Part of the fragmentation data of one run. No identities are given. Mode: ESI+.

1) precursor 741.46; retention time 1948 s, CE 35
|m/z|Intensity|
|---:|---:|
|724.46|61|
|723.04|100|
|722.08|8|
|720.95|22|
|716.05|5|
|714.22|5|
|711.67|5|
|705.96|9|
|704.94|23|
|702.86|8|
|696.99|17|
|695.82|7|
|694.74|14|
|681.40|9|
|680.31|7|
|679.29|10|
|677.10|6|
|670.47|82|
|669.05|7|
|653.45|9|
|647.59|11|
|646.73|13|
|627.94|8|
|626.89|41|
|604.97|9|
|584.83|6|
|507.35|6|
|414.29|7|

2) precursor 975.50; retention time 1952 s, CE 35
|m/z|Intensity|
|---:|---:|
|963.20|20|
|960.93|21|
|957.66|100|
|956.87|92|
|954.64|23|
|942.14|13|
|938.97|28|
|936.97|31|
|935.22|13|
|930.19|13|
|915.13|14|
|860.93|56|
|846.47|14|
|843.03|20|
|838.91|20|
|829.43|13|
|795.11|15|
|772.67|12|
|754.69|13|
|747.51|33|
|727.09|16|
|709.25|14|
|655.37|12|
|632.52|35|
|625.10|25|
|525.88|14|
|511.71|18|
|390.35|49|

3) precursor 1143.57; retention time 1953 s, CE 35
|m/z|Intensity|
|---:|---:|
|1127.28|6|
|1126.38|11|
|1125.56|100|
|1124.83|20|
|1114.20|14|
|1113.35|8|
|1109.82|19|
|1107.32|18|
|1096.53|15|
|1056.77|9|
|1038.12|8|
|1028.60|20|
|968.50|9|
|853.49|59|
|782.41|36|
|763.62|7|
|756.30|6|
|731.31|7|
|707.47|8|
|685.11|10|
|654.64|9|
|641.52|6|
|565.24|8|
|537.41|6|
|494.27|16|
|466.22|9|
|459.23|7|
|395.25|22|

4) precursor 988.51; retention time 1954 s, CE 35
|m/z|Intensity|
|---:|---:|
|970.51|35|
|969.70|43|
|968.14|6|
|955.65|8|
|952.47|11|
|951.66|19|
|949.46|6|
|945.95|14|
|944.51|11|
|941.99|10|
|930.67|8|
|924.00|10|
|919.83|7|
|891.69|6|
|873.99|19|
|866.04|6|
|856.19|17|
|852.91|7|
|851.72|14|
|837.67|7|
|802.38|100|
|757.79|10|
|674.50|8|
|670.12|9|
|656.39|16|
|575.27|7|
|557.09|9|
|488.22|6|

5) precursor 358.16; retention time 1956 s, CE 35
|m/z|Intensity|
|---:|---:|
|357.90|7|
|340.96|27|
|340.06|100|
|339.31|35|
|337.90|3|
|334.68|5|
|330.16|13|
|329.35|44|
|327.25|7|
|322.13|12|
|321.08|4|
|316.84|16|
|315.02|5|
|314.01|9|
|312.93|5|
|311.80|15|
|300.89|6|
|271.05|5|
|270.03|12|
|269.17|9|
|267.90|3|
|245.19|23|
|244.52|12|
|243.06|5|
|229.15|44|
|228.49|11|
|210.97|4|
|201.06|26|

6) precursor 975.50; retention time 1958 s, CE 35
|m/z|Intensity|
|---:|---:|
|958.51|31|
|957.62|100|
|956.81|100|
|954.87|31|
|953.82|13|
|944.48|17|
|940.05|18|
|939.04|25|
|938.37|13|
|936.92|24|
|929.29|18|
|916.39|17|
|910.22|13|
|869.47|15|
|861.10|20|
|860.30|18|
|838.69|17|
|772.28|31|
|754.23|13|
|747.42|30|
|655.05|15|
|632.45|50|
|625.00|14|
|623.13|16|
|538.10|13|
|512.27|22|
|469.24|18|
|390.33|17|

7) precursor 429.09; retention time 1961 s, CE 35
|m/z|Intensity|
|---:|---:|
|428.93|12|
|412.17|12|
|411.06|100|
|410.31|47|
|408.99|14|
|401.15|15|
|400.40|6|
|392.83|17|
|388.08|4|
|385.06|14|
|384.37|6|
|383.17|6|
|374.88|4|
|369.10|5|
|368.12|5|
|365.14|4|
|358.91|6|
|358.13|6|
|357.19|8|
|355.06|4|
|344.22|4|
|342.98|5|
|341.00|89|
|334.89|16|
|314.99|6|
|297.17|9|
|285.30|4|
|282.13|5|

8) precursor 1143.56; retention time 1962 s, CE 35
|m/z|Intensity|
|---:|---:|
|1128.84|14|
|1127.73|31|
|1125.75|35|
|1125.10|65|
|1123.83|26|
|1116.60|17|
|1106.98|25|
|1096.99|39|
|1090.76|22|
|1088.29|18|
|1079.49|18|
|1061.81|16|
|1046.45|12|
|1028.87|19|
|1006.72|36|
|939.37|15|
|911.84|20|
|860.29|12|
|853.51|100|
|782.65|52|
|764.26|13|
|756.40|22|
|707.66|14|
|700.35|12|
|608.41|15|
|565.30|20|
|529.87|14|
|494.43|26|

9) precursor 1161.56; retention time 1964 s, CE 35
|m/z|Intensity|
|---:|---:|
|1144.62|88|
|1143.67|95|
|1143.03|45|
|1142.06|28|
|1141.11|14|
|1125.53|13|
|1046.65|100|
|1015.40|12|
|957.76|13|
|940.43|38|
|859.58|13|
|841.35|30|
|772.65|21|
|771.92|31|
|754.35|17|
|747.53|33|
|698.20|76|
|657.43|21|
|643.38|25|
|632.42|58|
|625.28|17|
|599.31|15|
|526.28|18|
|501.58|12|
|453.95|24|
|398.86|15|
|390.35|44|
|355.05|23|

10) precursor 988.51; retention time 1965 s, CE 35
|m/z|Intensity|
|---:|---:|
|971.47|18|
|970.62|21|
|969.89|41|
|968.94|14|
|967.86|8|
|966.53|9|
|957.92|8|
|951.93|12|
|946.47|9|
|944.33|15|
|933.81|9|
|924.47|10|
|874.49|23|
|873.41|14|
|856.72|13|
|838.32|27|
|802.39|100|
|784.50|7|
|753.23|8|
|725.00|13|
|688.38|14|
|674.40|8|
|670.08|10|
|656.15|41|
|575.40|8|
|557.20|11|
|488.17|15|
|389.26|14|

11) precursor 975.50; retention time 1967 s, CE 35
|m/z|Intensity|
|---:|---:|
|959.27|21|
|957.66|33|
|956.87|100|
|954.33|10|
|948.41|9|
|942.89|12|
|939.88|15|
|938.81|23|
|933.71|9|
|929.91|16|
|929.05|22|
|914.55|13|
|912.94|14|
|892.32|9|
|860.74|40|
|839.04|18|
|828.73|8|
|824.10|11|
|811.22|8|
|776.95|8|
|772.40|15|
|757.21|13|
|747.54|16|
|673.04|17|
|632.58|10|
|625.33|16|
|525.97|19|
|512.12|19|

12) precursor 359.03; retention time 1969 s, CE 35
|m/z|Intensity|
|---:|---:|
|359.09|5|
|342.02|5|
|341.07|100|
|340.29|38|
|339.00|11|
|331.13|6|
|330.24|4|
|329.61|3|
|327.00|6|
|323.16|3|
|322.30|4|
|317.94|4|
|317.07|3|
|315.04|12|
|314.10|3|
|313.08|3|
|286.95|6|
|271.11|5|
|270.30|5|
|269.61|3|
|268.26|3|
|264.69|6|
|246.14|3|
|244.94|6|
|243.25|6|
|229.96|4|
|228.94|17|
|201.02|10|

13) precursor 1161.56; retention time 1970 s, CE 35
|m/z|Intensity|
|---:|---:|
|1144.45|39|
|1143.34|100|
|1133.38|8|
|1126.27|8|
|1125.34|17|
|1066.58|9|
|1064.30|6|
|1046.72|36|
|1046.09|14|
|975.62|6|
|940.04|15|
|922.47|10|
|859.21|15|
|841.42|22|
|811.10|11|
|772.74|8|
|772.08|14|
|747.34|12|
|698.12|15|
|680.49|7|
|632.47|15|
|583.24|8|
|530.27|7|
|519.20|8|
|482.41|7|
|453.95|10|
|390.13|8|
|355.01|9|

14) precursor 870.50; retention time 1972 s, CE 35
|m/z|Intensity|
|---:|---:|
|860.50|10|
|852.89|79|
|851.96|100|
|850.17|15|
|842.93|6|
|840.47|12|
|839.36|12|
|837.74|8|
|834.70|11|
|833.81|19|
|826.72|19|
|825.96|16|
|823.88|19|
|817.98|7|
|810.75|10|
|798.24|8|
|797.21|6|
|773.34|8|
|755.84|36|
|734.13|10|
|580.72|6|
|468.16|30|
|450.26|29|
|381.15|18|
|367.97|6|
|300.11|10|
|282.07|10|
|272.21|8|

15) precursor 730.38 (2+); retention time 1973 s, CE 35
|m/z|Intensity|
|---:|---:|
|1256.64|9|
|1162.72|9|
|1161.59|14|
|1070.51|9|
|1046.52|20|
|975.59|17|
|876.46|21|
|721.07|8|
|712.98|37|
|711.83|100|
|710.12|14|
|700.29|11|
|694.97|9|
|693.88|35|
|691.71|8|
|687.12|8|
|685.99|11|
|684.37|10|
|674.18|11|
|670.84|8|
|645.61|29|
|636.96|11|
|632.37|8|
|616.00|27|
|615.19|7|
|594.02|14|
|584.29|16|
|414.37|10|

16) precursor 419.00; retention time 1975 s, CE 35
|m/z|Intensity|
|---:|---:|
|403.10|9|
|402.12|13|
|401.14|100|
|400.40|95|
|399.01|8|
|398.36|6|
|391.09|9|
|390.13|8|
|383.10|19|
|382.14|7|
|377.97|6|
|376.07|6|
|375.09|22|
|374.23|11|
|372.96|6|
|361.03|8|
|359.04|5|
|358.03|11|
|356.72|5|
|333.82|5|
|333.12|5|
|330.10|7|
|329.09|7|
|325.00|13|
|324.12|7|
|304.97|7|
|262.21|26|
|175.11|9|

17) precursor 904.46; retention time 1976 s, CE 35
|m/z|Intensity|
|---:|---:|
|895.03|22|
|891.46|9|
|887.82|12|
|886.58|90|
|885.73|100|
|884.51|8|
|883.62|13|
|882.29|25|
|877.91|12|
|875.05|10|
|874.18|13|
|868.24|18|
|859.63|15|
|858.56|26|
|857.63|35|
|850.49|11|
|845.58|9|
|840.85|10|
|831.99|8|
|815.02|8|
|811.00|9|
|807.69|11|
|789.76|45|
|751.88|8|
|740.58|9|
|739.97|10|
|632.22|19|
|390.34|12|

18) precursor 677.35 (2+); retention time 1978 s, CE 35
|m/z|Intensity|
|---:|---:|
|1149.54|17|
|1126.59|14|
|1034.56|51|
|989.52|32|
|922.52|12|
|921.53|46|
|874.48|26|
|822.49|20|
|775.43|12|
|668.41|42|
|660.10|23|
|659.40|24|
|658.64|32|
|618.98|69|
|613.60|17|
|609.85|42|
|604.85|17|
|579.32|39|
|575.98|15|
|575.34|100|
|566.26|16|
|563.84|86|
|561.55|16|
|554.76|14|
|517.81|31|
|505.15|12|
|480.27|23|
|461.56|17|

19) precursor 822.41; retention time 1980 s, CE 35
|m/z|Intensity|
|---:|---:|
|804.54|100|
|803.92|15|
|786.15|3|
|760.44|3|
|707.54|4|
|579.51|11|
|480.25|4|

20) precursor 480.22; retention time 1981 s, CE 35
|m/z|Intensity|
|---:|---:|
|463.10|14|
|462.19|75|
|461.38|15|
|460.00|4|
|452.17|49|
|445.17|10|
|443.93|9|
|437.12|8|
|436.36|5|
|435.25|20|
|434.19|9|
|409.30|3|
|408.24|12|
|407.34|4|
|391.17|5|
|385.94|6|
|381.13|21|
|366.15|3|
|365.21|21|
|363.29|5|
|352.15|89|
|337.17|8|
|336.15|6|
|334.19|21|
|253.12|100|
|244.03|3|
|237.20|7|
|235.11|16|

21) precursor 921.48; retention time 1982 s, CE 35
|m/z|Intensity|
|---:|---:|
|904.40|9|
|903.53|100|
|902.72|32|
|900.78|6|
|899.18|5|
|893.60|23|
|890.56|6|
|885.35|17|
|884.33|6|
|875.40|10|
|832.66|5|
|822.53|19|
|807.22|9|
|806.49|21|
|804.45|54|
|793.42|32|
|786.49|7|
|765.33|6|
|707.50|14|
|706.60|9|
|694.48|22|
|678.49|8|
|676.58|5|
|579.46|27|
|570.39|8|
|480.44|9|
|471.31|5|
|334.21|10|

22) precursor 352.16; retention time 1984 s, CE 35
|m/z|Intensity|
|---:|---:|
|334.95|6|
|334.11|100|
|310.96|4|
|308.03|3|
|252.97|11|
|237.15|24|
|236.36|4|

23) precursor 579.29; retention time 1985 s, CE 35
|m/z|Intensity|
|---:|---:|
|562.22|13|
|561.14|100|
|560.25|11|
|559.03|9|
|551.31|38|
|544.11|5|
|542.90|10|
|535.28|10|
|534.25|14|
|533.16|8|
|521.09|4|
|519.46|5|
|508.22|4|
|507.15|6|
|485.92|4|
|484.90|8|
|480.20|14|
|465.23|8|
|464.41|9|
|462.28|17|
|451.28|10|
|443.16|4|
|442.19|5|
|434.11|4|
|352.24|7|
|351.36|3|
|334.21|5|
|253.14|7|

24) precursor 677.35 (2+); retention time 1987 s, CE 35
|m/z|Intensity|
|---:|---:|
|1149.64|12|
|1035.56|16|
|1034.58|39|
|989.43|22|
|921.40|38|
|874.44|22|
|822.51|11|
|775.56|11|
|668.30|31|
|660.02|38|
|658.96|79|
|654.44|12|
|628.04|11|
|619.00|68|
|613.47|17|
|609.85|29|
|604.76|14|
|579.30|37|
|575.46|100|
|563.95|78|
|563.17|23|
|561.21|11|
|554.96|21|
|517.97|21|
|504.84|12|
|503.68|17|
|480.28|20|
|461.67|16|

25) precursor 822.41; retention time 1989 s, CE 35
|m/z|Intensity|
|---:|---:|
|804.54|100|
|803.88|27|
|801.82|2|
|794.40|2|
|786.15|7|
|760.48|3|
|707.62|6|
|579.24|12|
|480.29|3|

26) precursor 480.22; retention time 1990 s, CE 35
|m/z|Intensity|
|---:|---:|
|463.08|12|
|462.06|100|
|461.19|9|
|459.93|5|
|452.20|47|
|445.06|10|
|444.05|13|
|438.94|6|
|437.11|9|
|435.97|9|
|435.24|14|
|434.31|8|
|408.96|4|
|408.20|12|
|407.48|4|
|386.85|4|
|385.98|8|
|383.36|6|
|381.27|17|
|365.29|20|
|352.13|66|
|351.24|5|
|337.27|8|
|336.31|6|
|334.25|14|
|253.09|91|
|237.09|7|
|235.08|19|

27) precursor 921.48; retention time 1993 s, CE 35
|m/z|Intensity|
|---:|---:|
|909.12|9|
|905.67|15|
|904.59|18|
|903.63|100|
|902.88|84|
|901.90|15|
|900.81|19|
|899.00|13|
|893.63|23|
|886.19|9|
|885.03|31|
|876.59|16|
|849.16|11|
|822.50|18|
|806.93|45|
|806.29|26|
|804.46|56|
|793.49|51|
|787.35|13|
|784.81|14|
|707.51|12|
|694.45|28|
|678.39|19|
|579.19|42|
|480.38|13|
|462.37|9|
|352.14|9|
|334.24|15|

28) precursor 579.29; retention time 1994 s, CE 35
|m/z|Intensity|
|---:|---:|
|562.22|9|
|561.12|100|
|560.05|7|
|558.96|10|
|551.51|21|
|550.77|6|
|544.03|7|
|542.98|21|
|541.17|4|
|535.23|9|
|534.35|13|
|533.16|5|
|521.18|3|
|519.37|5|
|516.10|4|
|508.12|4|
|507.15|4|
|485.82|7|
|484.81|11|
|480.20|12|
|464.87|21|
|462.30|8|
|451.30|8|
|444.16|4|
|443.18|6|
|442.30|4|
|352.15|4|
|253.08|7|

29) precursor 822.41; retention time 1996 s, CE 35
|m/z|Intensity|
|---:|---:|
|805.57|2|
|804.38|100|
|786.20|4|
|777.41|2|
|775.76|2|
|760.46|3|
|707.62|8|
|579.37|10|
|480.35|2|

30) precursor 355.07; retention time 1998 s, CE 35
|m/z|Intensity|
|---:|---:|
|354.82|5|
|339.07|6|
|337.97|4|
|337.02|50|
|336.26|17|
|334.86|4|
|327.36|3|
|319.00|4|
|313.96|3|
|312.08|3|
|311.07|5|
|308.95|3|
|293.17|2|
|284.99|11|
|266.93|100|
|246.72|2|
|241.10|2|

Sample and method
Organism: Homo sapiens
Acquired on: Thermo LTQ XL
Fraction: gel slice 10
Treatment: exercise on treadmill
Method: gel loaded with 175ug_Peptide
Material: sweat
Sample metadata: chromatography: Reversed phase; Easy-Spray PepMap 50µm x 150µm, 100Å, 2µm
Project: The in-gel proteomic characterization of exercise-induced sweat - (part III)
